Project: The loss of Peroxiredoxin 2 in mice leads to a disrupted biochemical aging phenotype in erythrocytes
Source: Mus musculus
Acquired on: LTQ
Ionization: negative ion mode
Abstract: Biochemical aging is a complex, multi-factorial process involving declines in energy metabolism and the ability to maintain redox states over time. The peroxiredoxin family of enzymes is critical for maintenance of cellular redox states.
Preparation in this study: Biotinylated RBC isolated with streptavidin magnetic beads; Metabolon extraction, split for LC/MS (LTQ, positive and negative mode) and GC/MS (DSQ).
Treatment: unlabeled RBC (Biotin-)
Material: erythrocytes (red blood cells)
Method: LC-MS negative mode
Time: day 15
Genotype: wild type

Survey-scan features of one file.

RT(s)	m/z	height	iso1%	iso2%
63	243.3	2.9e3	-	-
63	434.1	3.1e3	19	-
64	261.1	1.7e3	-	-
66	363.1	1.9e3	-	-
67	212.3	6.6e3	-	-
67	338.1	4.3e3	-	-
67	325.1	3.4e3	31	29
67	246.9	1.6e3	-	-
67	333.0	1.3e3	-	-
67	167.1	6.3e3	-	-
67	302.3	3.4e3	-	-
67	422.9	2.1e3	34	-
67	251.0	2.0e3	-	-
67	341.1	2.0e3	-	-
67	268.7	1.8e3	-	-
67	631.4	1.5e3	-	-
67	287.9	1.4e3	-	-
68	148.2	7.4e3	-	-
68	235.1	2.6e3	-	-
68	337.3	1.7e3	-	-
69	339.1	1.3e3	-	-
69	301.0	1.6e3	-	-
70	266.9	1.4e3	-	-
71	265.0	1.5e3	-	-
71	539.0	1.4e3	38	-
71	476.8	1.4e3	-	-
72	301.0	1.9e3	-	-
72	226.0	1.8e3	-	-
72	259.0	1.4e3	-	-
72	330.5	1.8e3	-	-
73	271.2	2.2e3	-	-
73	293.2	1.8e3	-	-
74	535.3	1.5e3	-	-
75	180.1	3.3e3	-	-
75	328.9	1.5e3	-	-
76	236.2	2.3e3	-	-
76	216.2	1.6e3	-	-
76	326.1	1.5e3	-	-
76	566.1	1.3e3	-	-
76	229.8	1.4e4	23	-
76	359.0	1.9e3	20	-
76	351.3	1.3e3	33	-
77	355.0	1.9e3	-	-
77	396.6	3.0e3	-	-
77	252.1	2.0e3	-	-
77	458.6	1.5e3	-	-
78	696.2	1.6e3	-	-
79	699.4	3.8e3	-	-
79	682.2	2.1e3	-	-
79	683.9	1.9e3	31	27
79	683.2	1.8e3	-	-
79	338.9	1.4e3	-	-
79	694.2	1.3e3	23	-
80	274.2	1.2e4	21	3
81	316.5	1.8e3	-	-
82	466.0	4.7e3	-	-
82	309.2	2.6e3	-	-
82	375.3	1.4e3	-	-
82	344.7	1.3e3	-	-
82	407.0	1.4e3	41	-
83	278.1	3.5e3	-	-
83	222.2	2.2e3	-	-
83	276.5	1.3e3	-	-
83	301.4	1.3e3	-	-
83	222.9	7.8e3	-	-
83	240.3	2.8e3	-	-
84	670.1	3.0e3	-	-
84	160.3	1.8e3	-	-
84	178.3	3.3e3	-	-
84	305.2	1.3e3	-	-
85	267.0	6.8e3	17	-
85	216.9	3.9e3	-	-
85	233.0	2.2e3	-	-
85	327.1	1.6e3	-	-
85	194.2	1.1e4	-	-
85	289.1	2.6e3	19	-
85	402.3	2.3e3	-	-
85	193.2	2.2e3	-	-
85	372.8	1.7e3	-	-
85	130.2	7.9e3	-	-
85	301.0	1.7e3	-	-
86	270.1	3.2e3	-	-
86	330.2	1.9e3	-	-
86	334.1	1.7e3	-	-
86	174.0	1.4e3	-	-
86	377.0	1.3e4	20	6
86	224.2	1.3e4	-	-
86	207.1	4.2e3	-	-
86	286.1	2.0e3	-	-
88	238.0	2.2e3	-	-
89	261.1	1.7e3	-	-
89	246.0	1.6e3	-	-
89	328.5	1.4e3	-	-
90	480.2	1.6e3	-	-
90	268.3	1.5e3	-	-
90	350.2	1.4e3	-	-
90	267.1	2.9e3	-	-
90	316.5	2.4e3	-	-
90	293.1	1.5e3	-	-
90	228.1	5.0e3	-	-
